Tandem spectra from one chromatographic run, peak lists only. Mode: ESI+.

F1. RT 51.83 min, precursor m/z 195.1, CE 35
strong (>30%): 194.7
weak (<5%): 176.9

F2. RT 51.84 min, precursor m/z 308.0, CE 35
strong (>30%): 307.7

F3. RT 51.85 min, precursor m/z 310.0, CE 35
strong (>30%): 309.7

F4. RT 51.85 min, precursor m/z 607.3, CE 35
strong (>30%): 607.0

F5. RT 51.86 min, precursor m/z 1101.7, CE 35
strong (>30%): 665.0 666.0 1044.2 1084.3
medium (5-30%): 485.0 486.0 647.0 647.9 892.2 893.1 1043.5
weak (<5%): 834.8 859.5 860.2

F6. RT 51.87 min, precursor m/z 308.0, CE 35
strong (>30%): 307.6
weak (<5%): 178.8 196.2 239.7 248.7 266.8 276.9 279.8 284.2

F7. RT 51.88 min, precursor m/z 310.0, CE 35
strong (>30%): 309.6
weak (<5%): 137.9 154.9 210.1 235.8 248.2 251.8 268.9 273.2 277.7 291.9 293.0

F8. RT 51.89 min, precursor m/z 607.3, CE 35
strong (>30%): 607.0

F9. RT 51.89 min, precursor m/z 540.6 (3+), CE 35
strong (>30%): 534.7
medium (5-30%): 736.2
weak (<5%): 535.9

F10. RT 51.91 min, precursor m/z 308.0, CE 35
strong (>30%): 307.7

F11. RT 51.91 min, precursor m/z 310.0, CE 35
strong (>30%): 309.6
weak (<5%): 149.9 162.8 233.9 248.0 251.8 268.8 275.0 278.7 280.7 281.8 291.1 291.9 292.9

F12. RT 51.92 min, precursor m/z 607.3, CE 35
strong (>30%): 607.0

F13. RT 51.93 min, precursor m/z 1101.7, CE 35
strong (>30%): 665.0 666.0 1044.1 1084.3
medium (5-30%): 484.9 486.0 647.0 648.1 860.3 892.1 893.0 1043.4
weak (<5%): 608.0 746.1

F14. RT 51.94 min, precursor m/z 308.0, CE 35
strong (>30%): 307.7

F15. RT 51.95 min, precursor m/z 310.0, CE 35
strong (>30%): 309.7

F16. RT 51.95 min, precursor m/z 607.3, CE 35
strong (>30%): 607.0

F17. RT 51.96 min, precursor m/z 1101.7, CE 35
strong (>30%): 665.0 666.0 1044.1 1084.2
medium (5-30%): 485.0 486.0 647.0 648.0 860.1 892.4 893.2 1043.1
weak (<5%): 835.0 989.4

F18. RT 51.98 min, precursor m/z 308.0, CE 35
strong (>30%): 307.6
weak (<5%): 112.0 263.9 265.7 267.1 270.7 280.1 290.0 290.8 293.0 299.3

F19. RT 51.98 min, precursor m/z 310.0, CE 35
strong (>30%): 309.6
weak (<5%): 123.9 126.8 139.0 197.0 250.1 252.1 268.8 274.0 291.8 292.7 294.3 298.3 301.2

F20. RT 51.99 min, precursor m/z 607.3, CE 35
strong (>30%): 607.0

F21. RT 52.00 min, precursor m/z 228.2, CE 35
strong (>30%): 227.8

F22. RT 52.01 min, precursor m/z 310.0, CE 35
strong (>30%): 309.6
weak (<5%): 195.8 203.9 235.0 249.8 251.0 264.3 268.9 273.8 281.9 289.1 289.9 291.7 292.7

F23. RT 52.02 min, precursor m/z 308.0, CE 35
strong (>30%): 307.6
weak (<5%): 177.8 230.0 232.1 247.9 265.7 266.8 272.0 272.8 279.7 281.7 289.3 289.9 291.0

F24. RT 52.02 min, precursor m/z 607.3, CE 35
strong (>30%): 606.9

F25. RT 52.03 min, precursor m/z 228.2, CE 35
strong (>30%): 227.9

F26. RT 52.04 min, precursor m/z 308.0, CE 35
strong (>30%): 307.6
weak (<5%): 210.2 247.0 250.1 254.9 258.9 265.7 271.7 273.1 279.7 284.9 289.7 291.0 299.0

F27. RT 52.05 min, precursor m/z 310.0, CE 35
strong (>30%): 267.7 291.8
medium (5-30%): 174.2 185.9 244.8 248.1 252.1 266.2 281.7 290.8 298.1
weak (<5%): 251.2 268.7 292.8

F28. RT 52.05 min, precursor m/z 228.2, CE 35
strong (>30%): 227.9

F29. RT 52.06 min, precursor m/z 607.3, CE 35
strong (>30%): 607.0

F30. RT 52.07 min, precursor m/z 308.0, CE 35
strong (>30%): 307.6
weak (<5%): 111.9 149.8 169.8 181.8 209.9 223.8 226.8 249.9 263.8 280.0 287.0 289.8 290.9

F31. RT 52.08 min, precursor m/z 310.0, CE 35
strong (>30%): 309.7
weak (<5%): 154.9 202.8 212.9 245.9 253.0 258.9 263.9 266.9 280.9 281.7 282.9 292.1 307.0

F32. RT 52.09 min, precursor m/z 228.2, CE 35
strong (>30%): 227.8

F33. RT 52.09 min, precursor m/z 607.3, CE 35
strong (>30%): 607.0

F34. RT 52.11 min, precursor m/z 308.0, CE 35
strong (>30%): 307.6
weak (<5%): 156.8 179.0 180.9 233.8 250.1 263.9 266.8 279.8 284.3 289.7 290.8 301.9

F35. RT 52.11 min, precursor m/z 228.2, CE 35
strong (>30%): 227.9

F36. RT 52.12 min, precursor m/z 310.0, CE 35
strong (>30%): 309.7

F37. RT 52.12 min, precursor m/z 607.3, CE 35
strong (>30%): 607.0

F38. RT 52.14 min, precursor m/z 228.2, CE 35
strong (>30%): 227.9

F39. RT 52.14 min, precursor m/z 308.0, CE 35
strong (>30%): 307.6
weak (<5%): 154.8 159.9 207.8 244.2 244.8 247.9 258.9 262.7 272.1 273.2 284.8 289.9 290.7

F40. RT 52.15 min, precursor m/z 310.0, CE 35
strong (>30%): 251.9 291.7
medium (5-30%): 109.0 123.8 139.9 159.0 201.9 250.0 265.8 274.0 280.2 281.8 292.8 300.8

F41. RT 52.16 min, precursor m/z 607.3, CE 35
strong (>30%): 607.0

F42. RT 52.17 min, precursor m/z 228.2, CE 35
strong (>30%): 227.9

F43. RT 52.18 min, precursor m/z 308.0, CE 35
strong (>30%): 307.6
weak (<5%): 123.9 142.0 175.9 228.9 246.8 271.7 272.7 279.8 289.1 289.7 290.8

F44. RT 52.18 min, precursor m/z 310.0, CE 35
strong (>30%): 268.8 281.8 291.1 291.9
medium (5-30%): 151.1 199.9 211.8 214.2 246.1 251.7 263.8 273.8 278.8
weak (<5%): 167.2

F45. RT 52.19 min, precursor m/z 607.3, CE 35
strong (>30%): 607.0

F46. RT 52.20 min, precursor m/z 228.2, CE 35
strong (>30%): 227.9

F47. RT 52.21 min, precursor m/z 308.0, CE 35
strong (>30%): 307.6
weak (<5%): 96.9 124.0 198.9 261.9 267.0 272.8 277.0 279.7 280.7 284.9 286.0 289.8 290.8

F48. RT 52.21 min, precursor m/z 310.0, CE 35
strong (>30%): 309.6
weak (<5%): 169.0 172.0 186.2 219.1 250.1 264.0 281.8 283.9 289.7 291.3 292.0 292.8 301.9

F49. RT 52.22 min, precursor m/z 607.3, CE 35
strong (>30%): 607.0

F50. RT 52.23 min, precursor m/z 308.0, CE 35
strong (>30%): 307.7

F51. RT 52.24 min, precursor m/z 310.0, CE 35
strong (>30%): 309.6
weak (<5%): 242.0 263.8 266.0 274.2 278.8 282.9 289.1 290.8 291.7 292.9 307.7

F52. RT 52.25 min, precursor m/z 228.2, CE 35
strong (>30%): 227.8

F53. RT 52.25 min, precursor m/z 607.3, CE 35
strong (>30%): 607.0

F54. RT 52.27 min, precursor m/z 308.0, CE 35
strong (>30%): 307.6
weak (<5%): 96.9 220.1 235.2 240.0 243.9 249.8 266.7 272.7 279.7 285.3 290.1 290.9 298.4

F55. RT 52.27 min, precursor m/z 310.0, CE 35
strong (>30%): 309.6
weak (<5%): 118.0 125.1 194.0 251.0 251.9 268.2 268.9 274.0 281.8 287.0 291.8 292.9 296.9

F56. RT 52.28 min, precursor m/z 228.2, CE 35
strong (>30%): 227.9

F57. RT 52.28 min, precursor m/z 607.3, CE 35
strong (>30%): 607.0

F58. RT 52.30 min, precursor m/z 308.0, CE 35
strong (>30%): 307.6
weak (<5%): 144.8 195.9 209.9 232.9 247.3 248.2 252.7 266.8 272.2 279.8 280.9 289.8 290.7

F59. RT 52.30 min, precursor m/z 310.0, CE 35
strong (>30%): 268.8 291.3 292.0 292.8
medium (5-30%): 195.0 224.9 225.9 245.7 248.8 252.0 266.0 274.2 278.2 289.0

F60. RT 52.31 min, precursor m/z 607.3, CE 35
strong (>30%): 607.0

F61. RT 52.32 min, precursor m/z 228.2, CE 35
strong (>30%): 227.8

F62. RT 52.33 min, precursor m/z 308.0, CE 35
strong (>30%): 266.8 278.2 287.3 289.9
medium (5-30%): 163.0 176.9 203.0 218.1 239.8 247.8 261.8
weak (<5%): 243.8 280.8

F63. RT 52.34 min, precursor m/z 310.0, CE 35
strong (>30%): 309.7

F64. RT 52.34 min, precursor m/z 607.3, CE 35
strong (>30%): 607.0

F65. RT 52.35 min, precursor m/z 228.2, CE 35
strong (>30%): 227.9

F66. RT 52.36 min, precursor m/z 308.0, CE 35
strong (>30%): 307.7
weak (<5%): 156.9 239.7 247.8 248.9 253.3 272.8 279.9 289.9 296.1 298.7 299.4

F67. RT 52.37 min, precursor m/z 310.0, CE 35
strong (>30%): 309.6
weak (<5%): 123.0 124.9 251.0 263.9 267.7 268.7 273.3 281.9 289.1 291.9 292.9

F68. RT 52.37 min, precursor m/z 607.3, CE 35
strong (>30%): 607.0

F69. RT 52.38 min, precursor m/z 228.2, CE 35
strong (>30%): 227.9

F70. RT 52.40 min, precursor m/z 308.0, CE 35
strong (>30%): 307.6
weak (<5%): 154.8 243.9 249.9 261.8 262.8 279.9 289.8 290.9 298.2

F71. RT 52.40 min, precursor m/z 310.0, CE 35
strong (>30%): 309.6
weak (<5%): 152.9 249.8 251.2 251.9 264.8 268.9 273.8 278.8 281.9 289.7 291.3 292.0 295.9

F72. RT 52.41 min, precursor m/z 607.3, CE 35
strong (>30%): 607.0

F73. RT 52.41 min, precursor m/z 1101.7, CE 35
strong (>30%): 665.0 666.0 1044.2 1084.2
medium (5-30%): 484.9 486.0 647.1 648.1 892.3 893.1 1043.6
weak (<5%): 834.9 860.1 891.6

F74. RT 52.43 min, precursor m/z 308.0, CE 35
strong (>30%): 307.7

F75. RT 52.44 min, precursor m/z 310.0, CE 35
strong (>30%): 309.6
weak (<5%): 136.9 148.0 221.8 235.8 246.0 251.8 263.7 268.7 274.0 286.7 288.7 291.8 292.9

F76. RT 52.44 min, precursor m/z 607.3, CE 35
strong (>30%): 607.0

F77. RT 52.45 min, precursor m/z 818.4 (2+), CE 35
strong (>30%): 818.2
medium (5-30%): 736.8 786.5 787.3 809.6 810.4
weak (<5%): 471.9 736.1 744.4 811.3 1065.3 1164.2 1165.3 1166.3

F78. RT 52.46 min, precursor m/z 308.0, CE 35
strong (>30%): 307.6
weak (<5%): 166.8 219.1 230.8 233.1 248.8 263.9 266.9 271.9 272.8 279.8 289.9 291.0 298.3

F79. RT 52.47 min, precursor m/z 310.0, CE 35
strong (>30%): 309.6
weak (<5%): 208.9 221.0 233.0 234.1 250.1 273.9 279.8 281.8 286.3 290.9 291.8 292.8 297.4

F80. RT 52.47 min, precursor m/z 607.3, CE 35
strong (>30%): 607.0

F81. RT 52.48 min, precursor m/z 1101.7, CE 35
strong (>30%): 664.9 666.0 1044.1 1084.2
medium (5-30%): 484.9 486.0 608.0 647.0 648.0 860.2 892.1 893.0
weak (<5%): 607.1 971.0

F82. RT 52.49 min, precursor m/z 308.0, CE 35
strong (>30%): 307.7

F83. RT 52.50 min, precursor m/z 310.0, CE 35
strong (>30%): 309.6
weak (<5%): 131.0 220.2 238.8 249.8 263.9 273.8 281.8 282.8 286.2 287.8 290.1 291.9 292.7

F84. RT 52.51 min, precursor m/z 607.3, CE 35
strong (>30%): 607.0

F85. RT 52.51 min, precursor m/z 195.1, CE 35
strong (>30%): 194.7

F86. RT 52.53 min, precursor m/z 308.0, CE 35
strong (>30%): 289.9 290.9
medium (5-30%): 114.9 168.9 174.9 203.9 222.0 242.0 247.9 254.2 262.3 281.0 299.3
weak (<5%): 249.2

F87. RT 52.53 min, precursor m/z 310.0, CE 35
strong (>30%): 309.6
weak (<5%): 138.0 173.0 218.1 240.0 248.8 250.9 251.8 268.7 282.0 289.3 291.3 292.0 293.0

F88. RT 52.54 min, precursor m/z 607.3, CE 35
strong (>30%): 607.0

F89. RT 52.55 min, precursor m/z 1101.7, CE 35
strong (>30%): 664.9 666.1 1044.1 1084.2
medium (5-30%): 484.9 485.9 647.0 648.0 860.1 892.1 893.0 971.1 1043.4
weak (<5%): 1074.4

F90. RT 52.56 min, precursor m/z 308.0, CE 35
strong (>30%): 307.6
weak (<5%): 179.9 220.8 240.0 249.7 261.9 267.1 271.7 287.9 290.1 290.7

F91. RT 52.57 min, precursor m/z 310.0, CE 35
strong (>30%): 309.6
weak (<5%): 193.9 220.0 221.8 241.7 245.9 251.9 263.9 281.8 290.9 291.9 292.7

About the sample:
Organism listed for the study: Solanum lycopersicum
Instrument: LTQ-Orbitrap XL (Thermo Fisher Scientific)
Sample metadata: dev stage: stage 1 fruit; tissue: fruit; organism: Solanum lycopersicum
Title: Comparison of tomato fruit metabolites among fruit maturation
